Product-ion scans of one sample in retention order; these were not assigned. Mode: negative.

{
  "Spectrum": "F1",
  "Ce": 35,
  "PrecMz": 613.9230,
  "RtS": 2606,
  "productMz": [352.941, 441.312, 456.143, 459.204, 495.932, 537.302, 545.910, 554.164, 568.008, 569.474, 570.246, 578.380, 596.201],
  "RelativeIntensity": [31, 72, 13, 34, 28, 69, 76, 36, 100, 39, 50, 38, 52]
}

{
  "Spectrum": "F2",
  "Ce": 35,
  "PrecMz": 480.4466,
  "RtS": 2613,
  "productMz": [205.811, 254.006, 315.207, 330.883, 348.139, 384.218, 390.039, 392.172, 433.959, 435.230, 436.829, 442.837, 448.813, 451.230, 453.204, 456.705, 461.913, 462.939],
  "RelativeIntensity": [21, 25, 30, 55, 21, 67, 40, 50, 100, 61, 44, 21, 29, 25, 52, 54, 91, 43]
}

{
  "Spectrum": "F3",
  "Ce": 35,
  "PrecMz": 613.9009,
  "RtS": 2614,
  "productMz": [380.075, 395.380, 441.030, 486.179, 511.227, 516.351, 520.538, 525.662, 529.285, 530.151, 540.996, 551.727, 568.204, 574.258, 575.637, 590.316],
  "RelativeIntensity": [22, 48, 53, 71, 24, 36, 34, 32, 49, 22, 37, 34, 71, 55, 100, 28]
}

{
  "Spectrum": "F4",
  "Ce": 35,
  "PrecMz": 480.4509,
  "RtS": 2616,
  "productMz": [236.147, 266.237, 330.865, 332.187, 389.840, 390.802, 411.970, 434.169, 435.067, 436.200, 436.927, 449.007, 451.891, 457.132, 459.194, 461.994, 462.883, 471.737],
  "RelativeIntensity": [18, 18, 21, 18, 13, 16, 10, 38, 52, 28, 18, 27, 23, 100, 17, 55, 22, 22]
}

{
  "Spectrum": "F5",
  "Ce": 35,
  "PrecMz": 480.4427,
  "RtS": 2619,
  "productMz": [139.043, 294.945, 309.254, 332.937, 363.035, 392.199, 401.089, 404.904, 423.220, 433.757, 437.194, 444.535, 457.469, 461.898, 463.052, 464.049],
  "RelativeIntensity": [30, 16, 35, 24, 13, 22, 32, 12, 21, 69, 43, 43, 30, 100, 50, 57]
}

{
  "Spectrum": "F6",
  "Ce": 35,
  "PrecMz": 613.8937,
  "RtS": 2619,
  "productMz": [533.381, 553.320, 567.815, 569.783, 576.279, 605.458],
  "RelativeIntensity": [39, 51, 100, 44, 24, 80]
}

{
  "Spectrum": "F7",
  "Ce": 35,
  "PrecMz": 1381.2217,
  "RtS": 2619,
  "productMz": [1327.705, 1366.052],
  "RelativeIntensity": [58, 100]
}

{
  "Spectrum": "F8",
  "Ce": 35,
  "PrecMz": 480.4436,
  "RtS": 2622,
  "productMz": [184.196, 234.935, 337.107, 380.916, 393.717, 394.776, 399.295, 432.982, 434.188, 435.011, 435.942, 438.475, 451.902, 457.311, 457.938, 461.785, 463.367, 471.833],
  "RelativeIntensity": [16, 21, 23, 40, 19, 19, 24, 16, 67, 22, 80, 33, 41, 16, 14, 100, 75, 23]
}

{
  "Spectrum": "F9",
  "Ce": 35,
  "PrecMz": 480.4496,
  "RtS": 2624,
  "productMz": [277.085, 332.101, 338.237, 390.268, 404.917, 421.084, 434.119, 435.157, 436.404, 437.086, 444.274, 457.152, 461.702, 463.048, 471.261],
  "RelativeIntensity": [17, 24, 17, 22, 49, 49, 100, 16, 59, 24, 30, 21, 75, 85, 62]
}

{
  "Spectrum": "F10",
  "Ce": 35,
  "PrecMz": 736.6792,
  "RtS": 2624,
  "productMz": [531.937, 574.129, 591.848, 592.722, 614.739, 654.643, 672.961, 690.285, 700.876, 708.464, 715.006, 717.414],
  "RelativeIntensity": [21, 39, 33, 17, 32, 39, 79, 41, 37, 100, 26, 59]
}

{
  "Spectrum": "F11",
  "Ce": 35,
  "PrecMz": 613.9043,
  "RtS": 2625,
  "productMz": [198.930, 503.531, 506.234, 523.965, 545.976, 554.319, 567.277, 568.107, 570.258, 571.730, 577.578, 584.845, 588.600, 595.571, 596.371, 599.579, 603.477],
  "RelativeIntensity": [7, 9, 18, 6, 12, 12, 16, 40, 6, 13, 16, 34, 15, 100, 35, 14, 15]
}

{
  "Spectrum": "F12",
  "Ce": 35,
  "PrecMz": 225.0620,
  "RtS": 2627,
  "productMz": [181.219, 204.952, 207.071, 208.969],
  "RelativeIntensity": [1, 2, 100, 11]
}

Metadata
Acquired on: LTQ-FT (Thermo Fisher Scientific)
Run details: a blank or control run
Dataset: LC-MS analysis of parsley
